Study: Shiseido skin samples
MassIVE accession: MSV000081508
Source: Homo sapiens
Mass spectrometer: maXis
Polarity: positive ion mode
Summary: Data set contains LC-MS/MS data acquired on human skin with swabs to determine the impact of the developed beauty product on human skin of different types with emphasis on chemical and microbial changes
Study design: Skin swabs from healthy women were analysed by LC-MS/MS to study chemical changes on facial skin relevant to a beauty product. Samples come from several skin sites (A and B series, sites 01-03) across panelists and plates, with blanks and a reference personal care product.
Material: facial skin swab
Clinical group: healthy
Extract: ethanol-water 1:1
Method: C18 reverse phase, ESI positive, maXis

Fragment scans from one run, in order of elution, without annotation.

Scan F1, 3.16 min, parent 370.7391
strong (>30%): 89.0604 133.0849 177.1122
medium (5-30%): 117.0916 131.0697 155.0976 166.0875 188.1027 221.1373 265.1653

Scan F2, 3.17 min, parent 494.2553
strong (>30%): 239.1506 494.2529
medium (5-30%): 133.0863 177.1126 195.1213 283.1774 327.2002 391.2005 435.2258 491.2428

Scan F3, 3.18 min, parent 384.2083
strong (>30%): 384.2049
medium (5-30%): 89.0609 133.0845 177.1139 197.9808 210.1201 246.8633 358.1093 375.8926 381.6939

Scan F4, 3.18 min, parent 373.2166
strong (>30%): 89.0611 129.0557 133.0863 177.1194 215.1290 221.1374 247.1097 310.8632 316.9380 357.1653

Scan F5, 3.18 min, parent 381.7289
strong (>30%): 89.0580 133.0871 189.0428 228.1082 289.9258 315.8625 320.1906 360.2638 373.2151 374.2164

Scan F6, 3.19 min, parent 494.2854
strong (>30%): 133.0862 239.1464 283.1754 371.2295 415.2596
medium (5-30%): 89.0607 195.1253 327.2059 347.1759 435.2195

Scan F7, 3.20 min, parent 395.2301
strong (>30%): 89.0601 133.0868 177.1130 188.1040
medium (5-30%): 134.0892 144.0781 166.0908 210.1174 221.1395 283.1753

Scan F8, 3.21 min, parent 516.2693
strong (>30%): 89.0613 109.0297 239.1501 283.1790 285.1317 371.2329 393.2097 516.2649
medium (5-30%): 513.2650 513.7567

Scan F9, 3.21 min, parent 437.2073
strong (>30%): 403.2082 414.2001 414.7079
medium (5-30%): 233.0687 251.0817 277.0994 392.1826 403.7116 404.2127 415.1954

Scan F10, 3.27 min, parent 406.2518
strong (>30%): 89.0601 133.0871 177.1129
medium (5-30%): 107.0711 124.0814 199.1272 221.1386 239.1516 283.1753 327.2002

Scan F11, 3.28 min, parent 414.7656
strong (>30%): 89.0605 133.0868 177.1133
medium (5-30%): 107.0716 166.0948 188.1047 221.1404 265.1619 283.1771 406.2458

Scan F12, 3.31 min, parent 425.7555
strong (>30%): 89.0602 133.0862 177.1131
medium (5-30%): 102.0661 155.0992 199.1257 221.1397 243.1525 283.1766 327.2039

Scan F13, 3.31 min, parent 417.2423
strong (>30%): 89.0598 155.1056 177.1157 205.0075 338.9151 357.1757 372.8459 388.0652 400.9832 415.2054

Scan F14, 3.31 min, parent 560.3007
strong (>30%): 133.0858 153.0541 177.1107 195.1230 239.1465 283.1745 327.2006 371.2269 479.2401 560.2938

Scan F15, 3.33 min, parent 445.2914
strong (>30%): 89.0594 133.0866 177.1139 221.1401 439.2540 439.7543
medium (5-30%): 276.1557 277.1008 428.7632 436.7743

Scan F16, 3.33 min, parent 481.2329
strong (>30%): 458.2303 458.7249
medium (5-30%): 189.0416 233.0720 251.0795 262.1347 277.0959 321.1252 447.2321 447.7393

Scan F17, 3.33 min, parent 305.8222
strong (>30%): 305.8198
medium (5-30%): 98.9752 163.0822 174.0709 196.0942 233.7844 239.9110 274.9335 277.0941 281.1145

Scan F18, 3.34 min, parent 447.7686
strong (>30%): 89.0613 133.0868 177.1137
medium (5-30%): 199.1249 221.1398 239.1497 283.1800 327.2008 439.2532 439.7542

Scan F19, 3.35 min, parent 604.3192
strong (>30%): 604.3148
medium (5-30%): 217.1068 305.1573 349.2024 393.2116 437.2379 438.2396 601.3111 601.8108 602.2988

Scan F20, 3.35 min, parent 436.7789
strong (>30%): 89.0594 131.0665 133.0861 202.0592 212.1339 277.0933 314.8588 324.8570 337.1220 428.2805

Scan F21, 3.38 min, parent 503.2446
strong (>30%): 233.0693 251.0812 277.0989 469.2501 480.2389 480.7484
medium (5-30%): 189.0425 207.0535 469.7539 472.2572

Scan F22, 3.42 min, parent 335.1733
strong (>30%): 333.0636 335.1710
medium (5-30%): 218.0979 219.1161 219.7836 233.0646 240.1138 262.1424 277.0985 284.1360

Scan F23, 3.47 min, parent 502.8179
strong (>30%): 89.0598 133.0864 177.1136
medium (5-30%): 166.0897 210.1180 221.1400 232.1287 254.1463 283.1761 494.2995

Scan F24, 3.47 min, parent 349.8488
strong (>30%): 89.0607 133.0877 177.1105 349.8456
medium (5-30%): 144.0842 146.0929 283.1730 300.9207 306.1548 341.1138

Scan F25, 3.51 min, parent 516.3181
strong (>30%): 89.0605 133.0860 177.1129
medium (5-30%): 90.0629 155.0978 221.1416 283.1772 328.2127 352.8849 507.4958

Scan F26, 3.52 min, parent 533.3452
strong (>30%): 89.0578 133.0870 201.0463 298.1694 357.1121 371.2250 417.9463 477.1355 486.4363 524.8254

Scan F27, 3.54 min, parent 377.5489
strong (>30%): 89.0593 133.0866 177.1117 221.1361 277.0980
medium (5-30%): 166.0955 174.0727 233.0751 262.1268 357.1082

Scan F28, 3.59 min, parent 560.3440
strong (>30%): 89.0607 133.0869 177.1131 221.1391 243.1520
medium (5-30%): 176.1014 265.1607 304.0951 327.1953 558.3308

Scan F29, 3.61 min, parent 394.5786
strong (>30%): 89.0593 133.0866 177.1118 283.1750
medium (5-30%): 134.0889 155.0972 166.0930 221.1418 265.1735 356.4008

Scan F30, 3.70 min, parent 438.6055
strong (>30%): 89.0602 133.0864 177.1115
medium (5-30%): 155.0980 175.0972 199.1233 221.1390 239.1459 283.1769 327.2020

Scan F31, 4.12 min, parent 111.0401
strong (>30%): 96.0109 100.0299
medium (5-30%): 99.9772

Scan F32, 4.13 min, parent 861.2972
strong (>30%): 167.1095 326.0622 485.3456 576.8378 637.2388 669.7007 750.9354 859.6441 861.2858
medium (5-30%): 91.0583

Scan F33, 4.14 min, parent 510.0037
strong (>30%): 103.0744 133.0852 189.0483 192.0831 224.1400 433.9380 482.2692 491.2567 499.0037 507.4962

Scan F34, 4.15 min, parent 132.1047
strong (>30%): 86.0958 113.9666 132.1049

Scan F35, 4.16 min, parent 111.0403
strong (>30%): 87.0056 88.0250 97.0288
medium (5-30%): 79.0185 88.0534 109.0384
weak (<5%): 100.1008

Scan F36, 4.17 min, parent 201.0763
strong (>30%): 184.9698

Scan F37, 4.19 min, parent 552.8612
strong (>30%): 103.0756 133.0804 207.0536 251.0850 291.1280 464.1105 526.9816 528.1554 541.9422 551.3228

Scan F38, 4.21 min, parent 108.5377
strong (>30%): 93.0049 96.0112 97.0303 100.0363
medium (5-30%): 86.0039

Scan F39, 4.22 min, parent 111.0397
strong (>30%): 98.5133 99.0149 99.5242
medium (5-30%): 88.4668 99.6006

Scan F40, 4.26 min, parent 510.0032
strong (>30%): 283.1666 350.4045 391.8247 427.9077 498.4911 502.9771 505.2823 507.2742 507.5056 507.7884

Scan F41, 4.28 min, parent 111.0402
strong (>30%): 88.0225
medium (5-30%): 94.0774 97.0279

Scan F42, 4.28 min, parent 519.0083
strong (>30%): 133.0897 273.9224 376.9034 498.4894 507.5043 507.9917 510.0001 517.0040 517.3207 517.4788

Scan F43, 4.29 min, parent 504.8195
strong (>30%): 103.0753 117.0912 133.0829 221.1389 359.1965
medium (5-30%): 104.0794 152.0640 184.1190 313.0001 498.4909

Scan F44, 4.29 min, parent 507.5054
strong (>30%): 89.0607 133.0895 177.1129 209.1286 489.5001 504.8243 505.3271 507.4994
medium (5-30%): 103.0734 321.1259

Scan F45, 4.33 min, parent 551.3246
strong (>30%): 551.3237
medium (5-30%): 89.0588 133.0839 148.1069 161.1247 267.9193 335.1824 548.3156 548.8333 549.3271

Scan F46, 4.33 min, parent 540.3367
strong (>30%): 103.0739 117.0890 133.0854 147.0998 177.1089 178.1180 327.2002 359.8633 502.9129 528.5217

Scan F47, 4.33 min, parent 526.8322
strong (>30%): 89.0612 101.0619 103.0742 143.1044 145.0896 147.1019 148.0796 162.1063 175.0787 516.1976

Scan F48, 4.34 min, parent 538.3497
strong (>30%): 103.0736 117.0934 119.0525 129.0939 133.0840 245.0792 395.9898 529.2768 535.3179 536.3156

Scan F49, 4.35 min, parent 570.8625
strong (>30%): 85.0637 89.0598 103.0778 117.0927 147.1026 187.1550 208.0827 529.6837 531.3429 537.2819

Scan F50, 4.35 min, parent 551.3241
strong (>30%): 89.0605 551.3165
medium (5-30%): 179.1192 191.1250 221.1351 343.2293 351.1153 444.8438 535.2858 549.3240

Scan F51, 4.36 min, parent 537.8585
strong (>30%): 103.0788 133.0877 177.1143 222.1505 409.2331 426.4966 476.9674 528.1002 535.3198 536.3102

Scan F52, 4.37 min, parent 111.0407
strong (>30%): 88.0245 97.0285
medium (5-30%): 79.0159 87.0077 96.0107 99.0164

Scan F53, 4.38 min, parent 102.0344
strong (>30%): 84.9609 88.0222
medium (5-30%): 99.5309

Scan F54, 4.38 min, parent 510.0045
strong (>30%): 507.4984
medium (5-30%): 131.0702 133.0891 147.1054 369.8606 439.6584 487.5043 498.4879 500.2620 507.9979

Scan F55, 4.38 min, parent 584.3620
strong (>30%): 103.0748 117.0933 133.0814 147.1044 177.1163 219.0619 221.1388 235.1667 369.3844 481.4644

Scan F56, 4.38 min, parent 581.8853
strong (>30%): 87.0450 117.0894 147.0998 161.1139 177.1151 261.1510 436.4875 438.8471 543.3658 579.3503

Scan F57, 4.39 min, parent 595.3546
strong (>30%): 103.0754 595.3470
medium (5-30%): 87.0461 147.1037 191.1331 209.0833 227.1706 510.1304 592.3348 592.8679

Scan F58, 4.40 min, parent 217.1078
strong (>30%): 217.1058
medium (5-30%): 134.9799 158.1608 163.1493 195.0521
weak (<5%): 186.9916 199.9925

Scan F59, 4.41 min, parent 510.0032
strong (>30%): 498.4990 507.5053
medium (5-30%): 95.0874 125.0976 132.1040 143.0834 159.0656 395.2567 499.1581 507.3115

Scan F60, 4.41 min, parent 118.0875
strong (>30%): 118.0892
medium (5-30%): 99.5299

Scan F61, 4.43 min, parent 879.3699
strong (>30%): 293.0169 648.3946 814.0182 861.3475 862.3491 877.3066 879.3657
medium (5-30%): 149.0927 610.3298 704.3349

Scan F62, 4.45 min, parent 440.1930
strong (>30%): 349.0103 440.1902
medium (5-30%): 166.1608 311.0314 351.2318 353.8880 368.0328 431.6855 432.1878 432.3770

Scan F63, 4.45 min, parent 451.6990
strong (>30%): 440.1891 440.6896 441.1935
medium (5-30%): 171.0057 184.1377 287.0056 367.0264 420.1671 449.2468 449.8336

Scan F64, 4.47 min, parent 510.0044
strong (>30%): 103.0756 112.1174 147.1003 507.4948
medium (5-30%): 117.0900 133.0871 161.1206 187.1143 191.1285 498.4851

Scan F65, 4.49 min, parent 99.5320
strong (>30%): 88.0222 97.0299

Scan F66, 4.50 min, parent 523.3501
strong (>30%): 103.0744 133.0869 147.1014 158.0949 174.0731 177.1077 190.1150 301.0767 507.4930 521.3492

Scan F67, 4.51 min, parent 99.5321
strong (>30%): 79.0181 80.9909 88.0227 97.0286

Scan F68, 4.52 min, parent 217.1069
strong (>30%): 217.1046
medium (5-30%): 168.0294 193.0051 193.9557

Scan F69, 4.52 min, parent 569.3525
strong (>30%): 103.0751 117.0943 133.0840 147.1011 161.1169 205.1403
medium (5-30%): 177.1126 182.1271 253.1621 566.6608

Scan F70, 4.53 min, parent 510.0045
strong (>30%): 321.9418 507.5002 510.0109
medium (5-30%): 187.1116 350.2040 372.8746 427.0981 438.2346 498.9976 506.8130

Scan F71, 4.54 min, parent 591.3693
strong (>30%): 89.0609 103.0759
medium (5-30%): 117.0926 133.0877 147.1025 177.1131 273.1754 297.1887 426.8360 572.9790

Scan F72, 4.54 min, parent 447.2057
strong (>30%): 133.0660
medium (5-30%): 191.1860 199.1012 235.0516 236.1501 273.9158 279.1332 297.1315 318.3681 430.2271

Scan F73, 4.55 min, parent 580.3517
strong (>30%): 117.0876 131.0491 133.0870 160.0887 161.1175 177.1122 438.3028 495.0185 577.3436 578.3530

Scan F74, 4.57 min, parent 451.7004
strong (>30%): 102.9787 103.0769 147.1002 149.1345 177.1113 293.8469 311.0297 367.0253 440.1878 440.6913

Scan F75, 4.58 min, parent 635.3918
strong (>30%): 103.0765 117.0903
medium (5-30%): 139.0376 147.1028 191.1811 206.1346 223.1588 253.1551 621.2590 633.3610

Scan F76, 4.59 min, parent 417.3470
strong (>30%): 417.3416
medium (5-30%): 158.0859 191.0689 260.2536 264.8474 298.1432 312.2953 314.3080 357.3080 358.2937

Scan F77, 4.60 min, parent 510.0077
strong (>30%): 507.4931
medium (5-30%): 103.0756 199.0917 312.9798 404.4915 473.7973 487.6729 498.4931 498.6062 508.4971

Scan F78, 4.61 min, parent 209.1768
strong (>30%): 85.1028 114.1033 144.1019 146.1026 151.0751 163.0687 190.1085

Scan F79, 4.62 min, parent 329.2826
strong (>30%): 84.0798 99.0448 241.1953 266.2432 281.0956 283.2698 290.9015 291.9880 299.9043 312.9014

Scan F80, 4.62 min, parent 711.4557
strong (>30%): 711.4501
medium (5-30%): 89.0615 113.0528 133.0846 173.1202 371.1508 413.9450 469.5385 709.3716 709.9335

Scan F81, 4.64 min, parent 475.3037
strong (>30%): 103.0761 117.0915 133.0850 177.1154 475.3041
medium (5-30%): 136.0837 187.1131 375.8326 463.2672 473.2903

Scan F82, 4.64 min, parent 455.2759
strong (>30%): 103.0770 455.2697
medium (5-30%): 117.0896 129.0922 239.0788 313.2197 362.1744 397.2656 437.2061 452.7833

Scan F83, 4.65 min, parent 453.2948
strong (>30%): 103.0744 117.0936 147.1468 161.1180 165.1021 177.1129 233.0667 302.1993 377.2210 425.0047

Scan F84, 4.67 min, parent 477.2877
strong (>30%): 477.2868
medium (5-30%): 103.0752 168.0412 181.0471 353.8757 359.3989 373.1794 391.4378 474.7590 475.2690

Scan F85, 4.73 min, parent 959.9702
strong (>30%): 183.0710 189.0515 193.1125 409.1495 448.1263 570.8058 611.9237 663.2775 681.7537 924.2723

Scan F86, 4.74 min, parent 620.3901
strong (>30%): 103.0787 117.0935 148.1080 161.1150 177.1118 191.1277 265.1552 271.8797 329.9586 617.3708

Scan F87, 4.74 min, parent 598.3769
strong (>30%): 89.0588 103.0798 117.0931 147.1041 158.0895 309.1970 451.9466 546.4614 581.5706 596.8265

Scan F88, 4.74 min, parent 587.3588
strong (>30%): 103.0735 117.0908 235.1629 334.0874 353.8704 376.8138 475.0927 476.9718 578.1308 585.4402

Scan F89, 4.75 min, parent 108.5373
strong (>30%): 89.9614 90.5260 98.5107 99.5293 108.5354
medium (5-30%): 90.5510 99.6651 106.5201

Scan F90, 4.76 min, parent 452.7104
strong (>30%): 107.0975 134.0895 191.1307 432.8134 441.2002
medium (5-30%): 117.0935 175.0706 298.1767 400.3626 441.7045

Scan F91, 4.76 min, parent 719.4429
strong (>30%): 103.0768 133.0842 191.1281 213.1362 305.1287 466.9150 570.3911 716.9424 716.9814 717.4521

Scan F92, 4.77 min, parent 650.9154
strong (>30%): 89.0587 103.0702 117.0892 161.1171 165.1318 497.2648 506.0800 541.1746 604.6996 650.9249

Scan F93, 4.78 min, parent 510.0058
strong (>30%): 103.0770 117.0984 147.1010 277.1053 319.9363 350.8599 498.4955 507.2899 507.4984
medium (5-30%): 327.2080

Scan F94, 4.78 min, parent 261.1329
strong (>30%): 261.1314
medium (5-30%): 111.0793 146.9964 202.1765 208.0248 216.0862 246.1340 249.9501

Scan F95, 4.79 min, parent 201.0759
strong (>30%): 201.0729
medium (5-30%): 116.9721 176.9819 177.9801 191.1260 191.9418 199.0565

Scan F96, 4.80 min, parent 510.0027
strong (>30%): 133.0914 425.5132 503.8126 507.3757 507.5014 508.0126
medium (5-30%): 316.9641 397.9220 431.9409 477.0392

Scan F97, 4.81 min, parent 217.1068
strong (>30%): 217.1043
medium (5-30%): 152.8950 184.0951

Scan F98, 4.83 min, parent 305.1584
strong (>30%): 305.1573
medium (5-30%): 213.9216 230.0366 233.8980 288.9111
weak (<5%): 152.9109 267.8383

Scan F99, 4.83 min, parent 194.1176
strong (>30%): 83.0720 135.0363 136.0702 158.9657 174.9719 176.9825 177.1419 194.1208
medium (5-30%): 133.1559 169.9843

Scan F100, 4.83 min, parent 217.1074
strong (>30%): 217.1043
medium (5-30%): 169.9463 192.9814 194.9537 204.1393

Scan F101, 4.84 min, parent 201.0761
strong (>30%): 201.0744
medium (5-30%): 159.9696 176.9764
weak (<5%): 158.9546

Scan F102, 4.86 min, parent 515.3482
strong (>30%): 103.0749 117.0907 131.0708 133.0844 147.1008 161.1150
medium (5-30%): 89.0625 118.0975 246.1370 507.4904

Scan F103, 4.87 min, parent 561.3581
strong (>30%): 103.0750 133.0858 161.1204 177.1111
medium (5-30%): 87.0453 117.0907 131.0740 147.1064 191.1263 559.3192

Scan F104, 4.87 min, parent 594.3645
strong (>30%): 594.3585
medium (5-30%): 89.0618 103.0752 147.1041 191.1280 591.3496 591.8773 592.3798
weak (<5%): 117.0951 161.1177

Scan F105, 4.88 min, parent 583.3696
strong (>30%): 103.0754 117.0910 133.0844 147.1022
medium (5-30%): 89.0611 131.1059 161.1137 191.1247 581.3254 581.8198

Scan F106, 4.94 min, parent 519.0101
strong (>30%): 89.0605 129.0906 133.0840 147.0992 161.1200 177.1089 191.1262 378.3515 498.5017 508.0068

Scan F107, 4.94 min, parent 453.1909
strong (>30%): 453.1902
medium (5-30%): 133.0882 147.0991 171.1363 202.1044 261.1324 307.2305 320.8811 332.8644 381.8532

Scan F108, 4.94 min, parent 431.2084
strong (>30%): 133.0647 297.1335
medium (5-30%): 117.0539 131.0572 134.0665 151.0787 246.1273 375.2503 375.8779 392.1770

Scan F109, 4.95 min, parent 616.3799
strong (>30%): 147.1006 481.8046 613.8918 616.3735
medium (5-30%): 131.1060 205.1473 219.1646 253.8746 508.1268 567.1646

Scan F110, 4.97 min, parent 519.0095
strong (>30%): 359.2022 498.6644 507.4967
medium (5-30%): 103.0750 175.0962 205.0462 301.1602 498.4954 508.0045 516.5143

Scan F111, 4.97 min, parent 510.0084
strong (>30%): 155.0205 158.0659 177.1168 226.0885 480.4769 488.7144 498.4948 507.5048 507.8395 507.9937

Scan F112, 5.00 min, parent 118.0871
strong (>30%): 118.0875
medium (5-30%): 118.0358 118.1200 118.1312

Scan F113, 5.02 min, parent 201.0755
strong (>30%): 201.0724
medium (5-30%): 127.0743 193.9503

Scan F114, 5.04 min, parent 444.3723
strong (>30%): 85.0630 117.0953 177.1087 307.2687 308.2660 327.1451 379.0203 436.3274 442.3487 442.7239

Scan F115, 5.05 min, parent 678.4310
strong (>30%): 103.0757 147.1039 676.3786
medium (5-30%): 87.0828 89.0577 117.0935 129.0926 135.1044 161.1183 191.1343

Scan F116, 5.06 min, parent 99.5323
strong (>30%): 79.0179 88.0260

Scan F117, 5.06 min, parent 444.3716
strong (>30%): 444.3695
medium (5-30%): 103.0749 133.0881 177.1147 245.2282 307.2623 308.2709
weak (<5%): 117.0970 129.0928 263.2392

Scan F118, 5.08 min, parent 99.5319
strong (>30%): 79.0172 88.0231 90.0193
